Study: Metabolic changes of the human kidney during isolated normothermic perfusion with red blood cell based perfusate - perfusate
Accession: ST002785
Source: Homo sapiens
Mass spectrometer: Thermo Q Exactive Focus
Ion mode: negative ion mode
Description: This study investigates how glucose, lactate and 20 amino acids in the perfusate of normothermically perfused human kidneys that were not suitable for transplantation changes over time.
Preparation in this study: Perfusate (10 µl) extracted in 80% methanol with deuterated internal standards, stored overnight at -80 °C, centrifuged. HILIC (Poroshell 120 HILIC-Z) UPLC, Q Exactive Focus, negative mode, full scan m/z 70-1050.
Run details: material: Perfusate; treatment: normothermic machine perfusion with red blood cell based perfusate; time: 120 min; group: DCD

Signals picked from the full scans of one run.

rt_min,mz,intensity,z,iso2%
11.98,182.094,9.5e4,-,-
11.99,351.090,1.2e5,-,-
11.99,157.087,7.3e4,-,-
11.99,164.011,1.3e5,-,-
12.00,307.876,2.0e5,-,-
12.00,156.895,1.8e5,-,-
12.00,350.749,1.2e5,-,-
12.00,393.856,7.8e4,-,-
12.00,125.900,4.7e4,-,-
12.00,203.914,9.9e4,-,-
12.00,171.139,9.4e4,-,-
12.00,897.782,7.9e4,-,-
12.00,168.050,7.7e4,-,-
12.00,131.071,5.7e4,-,-
12.01,174.906,1.7e5,-,-
12.01,349.098,6.3e4,-,-
12.01,436.884,5.2e4,-,-
12.01,134.865,5.0e4,-,-
12.02,235.973,2.2e5,-,-
12.02,76.979,1.3e5,-,-
12.02,394.857,5.1e4,-,-
12.02,290.107,4.3e4,-,-
12.02,350.739,1.4e5,-,-
12.02,313.355,5.0e4,-,-
12.02,302.836,4.5e4,-,-
12.03,171.103,1.0e5,-,-
12.03,143.071,8.0e4,-,-
12.03,287.082,2.0e5,-,-
12.03,294.998,8.0e4,-,-
12.03,360.957,7.5e4,-,-
12.04,185.941,1.2e5,-,-
12.04,721.823,9.3e4,-,-
12.04,149.071,8.1e4,-,-
12.04,985.761,6.1e4,-,-
12.04,374.907,3.7e4,-,-
12.04,160.893,7.3e4,-,-
12.04,119.070,4.5e4,-,-
12.04,308.877,4.3e4,-,-
12.05,122.033,3.8e4,-,-
12.06,633.842,1.1e5,-,-
12.06,174.012,6.4e4,-,-
12.06,166.023,5.8e4,-,-
12.06,83.033,3.8e4,-,-
12.06,79.957,3.2e4,-,-
12.06,414.979,1.7e5,-,-
12.06,306.875,1.6e5,-,-
12.06,809.802,7.9e4,-,-
12.06,612.757,6.3e4,-,-
12.06,128.951,4.5e4,-,-
12.07,740.801,2.0e5,-,-
12.07,241.217,5.4e4,-,-
12.07,621.929,4.5e4,-,-
12.07,306.375,1.4e5,-,-
12.07,162.982,7.4e4,-,-
12.07,916.759,7.2e4,-,-
12.07,534.070,5.2e4,-,-
12.08,310.897,4.2e4,-,-
12.08,154.965,3.9e4,-,-
12.09,217.002,9.5e4,-,-
12.09,125.900,5.2e4,-,-
12.10,173.282,8.3e4,-,-
12.10,167.057,1.1e5,-,-
12.10,134.865,3.5e4,-,-
12.11,566.839,1.6e5,-,-
12.11,199.170,7.1e4,-,-
12.11,675.960,7.0e4,-,-
12.11,136.991,6.1e4,-,-
12.11,187.107,8.1e4,-,-
12.12,156.012,4.5e4,-,-
12.12,120.012,4.0e4,-,-
12.12,85.999,3.5e4,-,-
12.12,828.780,6.4e4,-,-
12.12,79.957,4.2e4,-,-
12.13,182.093,8.6e4,-,-
12.13,149.071,6.5e4,-,-
12.13,276.886,6.0e4,-,-
12.13,797.888,5.8e4,-,-
12.13,149.009,3.7e4,-,-
12.13,157.044,6.2e4,-,-
12.13,135.045,3.7e4,-,-
12.13,114.056,3.5e4,-,-
12.14,652.821,7.4e4,-,-
12.14,241.217,5.8e4,-,-
12.14,296.873,4.0e4,-,-
12.14,76.970,3.7e4,-,-
12.15,241.012,1.1e5,-,-
12.15,157.087,8.4e4,-,-
12.15,240.020,7.9e4,-,-
12.15,76.979,7.6e4,-,-
12.15,410.844,4.8e4,-,-
12.15,308.877,4.3e4,-,-
12.15,759.934,3.9e4,-,-
12.15,294.894,3.3e4,-,-
12.15,394.872,3.1e4,-,-
12.15,119.000,5.2e4,-,-
12.16,258.918,7.6e4,-,-
12.16,430.832,5.5e4,-,-
12.16,274.937,5.4e4,-,-
12.16,172.957,5.0e4,-,-
12.16,430.298,4.2e4,-,-
12.16,342.316,8.0e4,-,-
12.17,272.879,5.6e4,-,-
12.17,351.100,4.8e4,-,-
12.17,119.070,4.2e4,-,-
12.17,311.168,3.0e4,-,-
12.18,276.972,1.0e5,-,-
12.18,159.893,4.3e4,-,-
12.18,315.253,4.1e4,-,-
12.18,621.929,6.5e4,-,-
12.18,172.958,5.7e4,-,-
12.18,186.077,5.0e4,-,-
12.18,816.711,3.4e4,-,-
12.19,76.979,8.4e4,-,-
12.19,194.946,6.6e4,-,-
12.19,125.900,4.8e4,-,-
12.19,123.989,4.1e4,-,-
12.20,408.866,1.1e5,-,-
12.20,160.968,5.1e4,-,-
12.20,258.944,3.4e4,-,-
12.20,386.051,3.1e4,-,-
12.20,214.916,2.1e5,-,-
12.20,290.889,2.1e5,-,-
12.20,389.880,1.5e5,-,-
12.20,386.034,6.3e4,-,-
12.20,671.799,4.4e4,-,-
12.20,310.934,4.2e4,-,-
12.20,555.152,4.2e4,-,-
12.20,482.032,3.6e4,-,-
12.20,759.779,3.5e4,-,-
12.21,250.868,1.3e5,-,-
12.21,123.021,1.1e5,-,-
12.21,486.853,4.6e4,-,-
12.21,444.796,4.4e4,-,-
12.21,597.973,4.3e4,-,-
12.21,95.986,4.2e4,-,-
12.21,311.352,4.0e4,-,-
12.21,640.002,3.0e4,-,-
12.21,157.087,7.9e4,-,-
12.21,140.011,4.9e4,-,-
12.21,248.973,4.1e4,-,-
12.21,96.977,3.8e4,-,-
12.22,111.947,6.4e4,-,-
12.22,154.965,4.1e4,-,-
12.22,151.040,3.0e4,-,-
12.22,196.895,6.5e4,-,-
12.22,452.936,3.7e4,-,-
12.23,464.787,2.3e5,-,-
12.23,175.005,1.2e5,-,-
12.23,133.077,1.0e5,-,-
12.23,312.868,9.4e4,-,-
12.23,778.756,8.9e4,-,-
12.23,348.844,8.0e4,-,-
12.23,640.750,7.9e4,-,-
12.23,309.899,4.6e4,-,-
12.23,149.009,3.9e4,-,-
12.23,113.024,3.8e4,-,-
12.23,119.976,3.4e4,-,-
12.23,274.931,2.1e5,-,-
12.23,384.055,1.9e5,-,-
12.23,428.830,1.6e5,-,-
12.23,174.907,1.3e5,-,-
12.23,256.966,4.5e4,-,-
12.23,427.835,4.4e4,-,-
12.23,290.934,3.9e4,-,-
12.24,158.994,2.3e5,-,-
12.24,467.046,1.3e5,-,-
12.24,501.994,6.8e4,-,-
12.24,224.095,6.4e4,-,-
12.24,296.873,5.5e4,-,-
12.24,264.960,5.2e4,-,-
12.24,159.992,9.1e4,-,-
12.24,168.050,8.3e4,-,-
12.24,125.900,5.6e4,-,-
12.25,192.957,2.5e5,-,-
12.25,273.937,1.1e5,-,-
12.25,445.079,7.3e4,-,-
12.25,501.000,6.2e4,-,-
12.25,147.066,5.6e4,-,-
12.25,176.655,4.7e4,-,-
12.25,583.818,4.4e4,-,-
12.25,79.957,4.3e4,-,-
12.25,847.757,4.2e4,-,-
12.25,560.775,3.4e4,-,-
12.25,816.711,3.3e4,-,-
12.26,311.892,8.0e4,-,-
12.26,604.794,6.3e4,-,-
12.26,351.092,5.3e4,-,-
12.26,327.838,4.7e4,-,-
12.26,245.015,4.6e4,-,-
12.26,160.968,4.4e4,-,-
12.26,404.840,3.8e4,-,-
12.26,96.986,3.7e4,-,-
12.26,537.953,3.2e4,-,-
12.26,213.916,2.0e5,-,-
12.26,139.975,1.1e5,-,-
12.26,346.855,1.1e5,-,-
12.26,287.397,9.6e4,-,-
12.26,250.144,6.3e4,-,-
12.26,228.004,4.1e4,-,-
12.26,149.108,3.9e4,-,-
12.26,258.944,3.9e4,-,-
12.27,312.887,2.8e5,-,-
12.27,481.987,8.0e4,-,-
12.27,116.959,7.1e4,-,-
12.27,466.786,5.7e4,-,-
12.27,406.876,3.6e4,-,-
12.27,79.957,3.4e4,-,-
12.27,98.972,3.4e4,-,-
12.27,294.902,5.0e4,-,-
12.27,352.943,4.7e4,-,-
12.27,153.991,3.5e4,-,-
12.27,253.217,3.5e4,-,-
12.28,212.957,9.5e4,-,-
12.28,446.073,6.5e4,-,-
12.28,205.159,5.4e4,-,-
12.28,186.077,4.9e4,-,-
12.28,134.865,4.4e4,-,-
12.28,350.744,4.0e4,-,-
12.28,145.050,3.7e4,-,-
12.28,399.837,3.3e4,-,-
12.28,160.968,4.5e4,-,-
12.28,212.829,3.5e4,-,-
12.28,555.153,3.4e4,-,-
12.29,160.949,1.1e5,-,-
12.29,139.994,7.4e4,-,-
12.29,147.066,4.0e4,-,-
12.29,248.889,3.8e4,-,-
12.29,84.009,9.6e4,-,-
12.29,125.900,5.3e4,-,-
12.29,139.000,4.4e4,-,-
12.29,393.856,4.1e4,-,-
12.30,115.007,2.7e5,-,-
12.30,229.001,3.4e4,-,-
12.30,219.175,3.8e4,-,-
12.30,134.894,3.6e4,-,-
12.30,385.057,3.2e4,-,-
12.31,662.731,3.2e4,-,-
12.31,762.782,3.1e4,-,-
12.32,586.821,2.1e5,-,-
12.32,624.776,6.6e4,-,-
12.32,450.812,4.8e4,-,-
12.32,156.012,4.6e4,-,-
12.32,85.999,3.3e4,-,-
12.32,394.871,4.7e4,-,-
12.33,270.061,3.8e4,-,-
12.33,344.818,3.3e4,-,-
12.33,174.899,1.2e5,-,-
12.33,111.008,9.7e4,-,-
12.33,236.918,5.8e4,-,-
12.33,87.045,4.8e4,-,-
12.33,290.860,4.1e4,-,-
12.33,311.352,3.2e4,-,-
12.33,334.850,2.9e4,-,-
12.34,448.814,2.8e5,-,-
12.34,234.894,2.1e5,-,-
12.34,252.905,1.0e5,-,-
12.34,209.030,8.2e4,-,-
12.34,280.899,7.8e4,-,-
12.34,220.887,5.5e4,-,-
12.34,274.960,4.0e4,-,-
12.34,546.790,3.5e4,-,-
12.34,205.035,1.3e5,-,-
12.34,76.979,8.2e4,-,-
12.34,646.758,4.8e4,-,-
12.34,528.827,4.6e4,-,-
12.34,746.808,3.8e4,-,-
12.34,521.980,3.4e4,-,-
12.35,332.871,1.6e5,-,-
12.35,330.882,1.3e5,-,-
12.35,157.050,1.1e5,-,-
12.35,149.009,1.1e5,-,-
12.35,190.035,8.8e4,-,-
12.35,193.023,8.7e4,-,-
12.35,129.092,7.8e4,-,-
12.35,189.077,7.6e4,-,-
12.35,659.986,6.8e4,-,-
12.35,180.951,6.6e4,-,-
12.35,156.895,5.5e4,-,-
12.35,254.370,4.9e4,-,-
12.35,343.820,4.7e4,-,-
12.35,160.968,4.6e4,-,-
12.35,116.035,3.8e4,-,-
12.35,315.041,2.9e5,-,-
12.35,133.014,2.2e5,-,-
12.35,392.892,2.1e5,-,-
12.35,177.040,1.7e5,-,-
12.35,296.894,1.4e5,-,-
12.35,163.024,1.4e5,-,-
12.35,608.803,1.3e5,-,-
12.35,374.906,1.2e5,-,-
12.35,412.856,1.1e5,-,-
12.35,466.058,1.1e5,-,-
12.35,530.817,1.0e5,-,-
12.35,186.077,8.9e4,-,-
12.35,272.063,7.3e4,-,-
12.35,168.980,6.3e4,-,-
12.35,158.046,6.0e4,-,-
12.35,205.071,5.5e4,-,-
12.35,74.033,4.9e4,-,-
12.35,582.000,4.8e4,-,-
12.35,180.952,4.7e4,-,-
12.35,214.939,4.4e4,-,-
12.35,236.971,3.6e4,-,-
12.36,161.045,2.5e5,-,-
12.36,240.973,1.5e5,-,-
12.36,162.041,1.3e5,-,-
12.36,336.970,1.2e5,-,-
12.36,204.913,9.1e4,-,-
12.36,414.874,8.5e4,-,-
12.36,247.990,7.5e4,-,-
12.36,358.106,7.2e4,-,-
12.36,668.739,5.6e4,-,-
12.36,486.020,4.1e4,-,-
12.36,174.040,4.1e4,-,-
12.37,195.051,2.3e5,-,-
12.37,630.784,1.2e5,-,-
12.37,132.868,7.7e4,-,-
12.37,198.981,5.6e4,-,-
12.37,132.030,5.4e4,-,-
12.37,265.147,3.9e4,-,-
12.37,318.876,1.1e5,-,-
12.37,176.064,6.6e4,-,-
12.37,605.955,4.4e4,-,-
12.38,274.887,2.2e5,-,-
12.38,274.916,2.1e5,-,-
12.38,229.119,8.8e4,-,-
12.38,474.895,6.8e4,-,-
12.38,434.839,6.5e4,-,-
12.38,496.877,5.4e4,-,-
12.38,418.973,4.2e4,-,-
12.38,570.848,2.4e5,-,-
12.38,378.897,1.3e5,-,-
12.38,652.766,1.3e5,-,-
12.38,159.077,1.0e5,-,-
12.38,356.889,9.8e4,-,-
12.38,82.003,8.3e4,-,-
12.38,141.052,8.2e4,-,-
12.38,454.822,8.0e4,-,-
12.38,349.098,7.3e4,-,-
12.38,325.183,4.1e4,-,-
12.38,264.933,3.6e4,-,-
12.38,293.175,3.4e4,-,-
12.39,286.916,6.3e4,-,-
12.39,318.895,5.4e4,-,-
12.39,199.170,7.3e4,-,-
12.39,119.070,5.3e4,-,-
12.39,232.915,4.8e4,-,-
12.39,511.107,4.2e4,-,-
12.39,221.104,3.6e4,-,-
12.40,140.981,8.1e4,-,-
12.40,220.944,2.3e5,-,-
12.40,378.916,7.5e4,-,-
12.40,134.973,7.2e4,-,-
12.40,452.080,5.8e4,-,-
12.40,173.071,5.1e4,-,-
12.40,578.880,3.9e4,-,-
12.40,293.926,3.8e4,-,-
12.41,82.003,1.3e5,-,-
12.41,240.992,1.1e5,-,-
12.41,196.866,8.1e4,-,-
12.41,396.888,9.3e4,-,-
12.41,322.994,8.2e4,-,-
12.41,162.978,6.9e4,-,-
12.41,311.085,4.2e4,-,-
12.42,536.824,9.8e4,-,-
12.42,76.979,7.1e4,-,-
12.42,376.962,6.3e4,-,-
12.42,314.889,4.5e4,-,-
12.43,196.863,1.1e5,-,-
12.43,424.853,1.1e5,-,-
12.43,344.957,2.9e5,-,-
12.43,306.902,2.3e5,-,-
12.43,442.991,1.4e5,-,-
12.43,321.999,1.3e5,-,-
12.43,395.887,1.0e5,-,-
12.43,418.870,9.4e4,-,-
12.43,187.107,8.7e4,-,-
12.43,377.921,6.8e4,-,-
12.43,422.860,4.1e4,-,-
12.43,118.969,3.2e4,-,-
12.44,540.924,1.3e5,-,-
12.44,485.002,1.2e5,-,-
12.44,596.845,1.1e5,-,-
12.44,618.826,6.1e4,-,-
12.44,614.811,2.6e5,-,-
12.44,592.829,2.4e5,-,-
12.44,242.944,2.0e5,-,-
12.44,178.927,1.4e5,-,-
12.44,502.885,6.5e4,-,-
12.44,590.966,5.5e4,-,-
12.45,636.792,2.7e5,-,-
12.45,562.906,1.5e5,-,-
12.45,302.947,1.4e5,-,-
12.45,420.882,1.0e5,-,-
12.45,508.963,9.1e4,-,-
12.45,260.998,7.1e4,-,-
12.45,400.879,6.4e4,-,-
12.45,76.978,6.2e4,-,-
12.45,228.004,6.2e4,-,-
12.45,364.902,5.4e4,-,-
